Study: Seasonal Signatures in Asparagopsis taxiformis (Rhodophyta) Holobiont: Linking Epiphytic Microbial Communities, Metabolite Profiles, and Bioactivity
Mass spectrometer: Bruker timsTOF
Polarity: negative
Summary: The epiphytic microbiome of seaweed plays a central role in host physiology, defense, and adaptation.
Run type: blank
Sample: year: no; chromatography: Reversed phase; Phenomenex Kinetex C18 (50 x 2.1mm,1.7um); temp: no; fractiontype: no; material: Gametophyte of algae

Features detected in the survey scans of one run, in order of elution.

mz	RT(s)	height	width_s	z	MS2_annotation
564.7936	435	1.9e3	51	-
576.8051	436	2.2e3	40	-
425.8479	438	2.2e3	52	-
372.8649	439	1.6e3	45	-
470.8398	440	2.6e3	63	-
436.8429	440	2.1e3	109	-
270.9431	441	2.9e3	175	-
556.8030	441	2.2e3	48	-
393.8580	443	1.6e3	14	-
348.8890	444	1.5e3	9	-
224.9164	449	1.8e3	79	-
396.8621	449	1.6e3	26	-
194.9062	450	6.7e3	109	-
370.8735	451	2.3e3	41	-
330.8799	453	1.6e3	66	-
264.9089	455	2.5e3	75	-
141.0171	477	4.9e3	160	-
217.0035	479	2.5e3	107	-
154.9476	479	1.6e3	63	-
361.8687	507	2.3e3	68	-
156.9434	508	2.2e3	90	-
291.8964	509	3.8e3	61	-
308.8854	510	1.6e3	42	-
341.8703	511	1.5e3	17	-
328.8808	512	5.5e3	103	-
414.8502	515	1.6e3	62	-
520.8153	515	1.6e3	24	-
450.8410	516	2.8e3	71	-
116.9508	516	1.8e3	9	-
576.8030	517	1.7e3	20	-
222.9154	518	5.9e3	76	-
467.8324	518	1.6e3	47	-
262.9080	519	2.1e3	59	-
288.8876	521	3.8e3	78	-
311.8927	521	3.1e3	77	-
221.0676	521	1.9e3	14	-
540.8135	521	1.8e3	68	-
246.9305	521	1.7e3	70	-
239.0780	523	8.8e3	18	1
261.0602	523	2.3e3	15	-
301.0530	523	1.5e3	8	-
236.1058	527	1.3e4	7	-
220.1471	527	8.6e3	7	-
293.1764	528	4.9e4	7	1	C17H25O4-
221.1547	528	8.6e3	7	-
315.1584	528	3.6e3	8	-
355.1508	528	2.0e3	6	-
405.8477	528	1.7e3	53	-
381.8695	530	1.8e3	72	-
520.8157	530	1.6e3	17	-
425.8457	533	2.0e3	80	-
450.8213	534	1.8e3	66	-
564.7945	534	1.6e3	29	-
344.8785	537	3.7e3	64	-
397.8605	537	3.3e3	70	-
434.8473	538	4.0e3	81	-
394.8518	539	6.5e3	79	-
364.8751	539	3.8e3	68	-
458.8292	539	2.5e3	85	-
523.8213	539	1.8e3	61	-
606.7808	539	1.8e3	66	-
500.8159	540	3.4e3	71	-
372.8629	540	2.1e3	82	-
556.8039	542	1.8e3	64	-
244.9064	543	4.5e3	82	-
144.9653	543	2.1e3	144	-
355.8742	543	1.8e3	32	-
584.7914	543	1.6e3	7	-
166.9577	544	2.6e3	95	-
246.9429	544	2.2e3	79	-
350.8710	545	5.8e3	88	-
408.8560	545	2.4e3	68	-
522.8071	545	2.1e3	75	-
401.8706	545	2.0e3	78	-
184.9683	545	1.7e3	74	-
546.8255	546	2.2e3	79	-
628.7716	546	1.8e3	52	-
209.1551	547	2.7e3	6	-
416.8999	547	2.1e3	96	-
375.8703	547	2.0e3	76	-
562.8006	547	1.9e3	62	-
410.8258	547	1.8e3	63	-
384.8766	547	1.7e3	54	-
306.8981	548	2.0e3	81	-
122.9678	550	1.2e4	105	-
204.9137	550	4.9e3	100	-
235.1220	551	1.6e4	7	-
221.1551	551	9.4e3	7	-
292.1927	551	7.2e3	7	-
612.7975	551	3.8e3	65	-
277.1847	552	1.0e4	8	1
265.1485	556	4.6e3	5	-
140.9783	556	4.2e3	89	-
297.1535	556	2.5e3	5	-
824.7252	556	1.6e3	34	-
291.2006	558	8.6e3	8	-
311.1695	561	6.8e3	6	-
309.1745	563	2.5e3	5	-
305.2163	564	5.7e3	8	-
118.9519	565	2.1e3	77	-
286.8914	567	2.6e3	67	-
325.1847	568	6.0e3	7	-
434.8536	569	1.8e3	14	-
319.2316	570	2.0e3	7	-
274.1819	571	2.3e3	5	-
339.2005	573	4.1e3	7	-
180.9265	574	1.7e3	46	-
199.1709	577	2.8e3	7	-
473.2832	578	5.9e3	5	-
392.8567	578	1.9e3	59	-
269.2494	580	8.6e3	13	1
535.2129	580	2.3e3	47	-
246.8990	581	3.5e3	62	-
511.2519	584	1.6e3	31	-
575.2058	585	1.6e3	25	-
225.1867	588	2.8e3	5	-
366.1662	590	1.8e3	64	-
213.1864	592	2.2e3	6	-
443.1422	592	1.5e3	27	-
469.2403	593	3.7e3	35	1
489.2692	593	2.8e3	44	1
407.2660	595	5.0e4	63	1
467.2872	595	1.1e4	63	-
365.1647	595	7.4e3	65	-
239.0604	595	1.8e3	7	-
223.0286	595	1.7e3	7	-
429.2478	598	6.9e3	39	1
134.9733	599	2.5e3	130	-
156.9551	599	1.6e3	39	-
468.2894	601	3.6e3	60	-
465.2249	601	2.5e3	45	-
239.2021	602	5.7e3	6	-
676.2789	602	1.5e3	37	-
116.9727	604	2.0e3	88	-
205.1601	605	1.0e5	6	1
516.2885	605	2.0e3	58	-
327.1796	605	1.6e3	16	-
680.6207	606	9.9e3	81	-
700.3249	608	5.8e3	61	1
719.6015	608	1.7e3	57	-
227.2020	609	4.4e4	7	1
681.6241	610	5.0e3	81	1
295.2646	612	7.2e4	8	1
717.6011	613	4.2e3	64	-
182.9889	613	2.9e3	132	-
307.1964	613	2.7e3	34	-
332.2897	613	1.5e3	10	-
369.2812	614	3.3e3	60	-
740.6414	614	2.8e3	56	1
343.2682	614	1.6e3	42	-
281.2493	616	4.4e3	50	-
468.2352	616	1.5e3	19	-
534.3026	617	2.1e3	5	-
535.3544	617	2.0e3	41	-
716.5971	618	8.5e3	64	-
445.2401	618	8.1e3	57	-
672.2938	618	4.9e3	19	1
765.4831	618	2.7e3	8	-
351.2030	618	1.6e3	21	-
253.2180	619	8.6e4	8	1
658.2784	619	5.2e3	20	1
172.8432	619	2.2e3	61	-
509.2618	619	2.1e3	35	-
690.2838	619	1.6e3	44	-
451.4526	619	1.6e3	24	-
284.2625	621	2.0e3	24	-
775.5370	621	1.6e3	54	-
305.1980	622	3.3e4	31	1
718.5991	622	4.2e3	62	-
357.3201	622	1.8e3	40	-
811.5133	622	1.6e3	36	-
184.8639	622	1.6e3	39	-
112.9858	623	1.2e4	41	-
835.5583	623	3.5e3	48	1
726.6259	623	2.7e3	35	-
611.3301	623	1.6e3	35	-
126.9052	624	6.4e4	81	-
443.2428	624	1.7e4	58	-
353.3066	624	1.2e4	7	1
453.2712	624	8.0e3	47	1
701.5948	624	5.2e3	35	1
467.2316	624	3.3e3	59	-
678.5527	624	3.0e3	40	-
821.5429	624	2.1e3	34	-
218.8313	624	1.6e3	37	-
509.3624	626	2.0e4	39	1
390.3125	626	1.6e4	43	1
533.4070	626	1.3e4	37	1
449.2950	626	8.4e3	33	-
216.8333	626	2.8e3	36	-
241.2179	627	5.4e4	7	1
473.3857	627	3.5e4	40	1
587.3404	627	5.6e3	31	1
312.2914	627	5.5e3	45	-
521.3928	627	3.9e3	25	-
704.3002	627	3.2e3	29	-
451.2930	627	2.6e3	31	-
375.2941	628	2.3e4	29	1
533.3527	628	7.9e3	44	1
686.3094	628	7.5e3	40	1
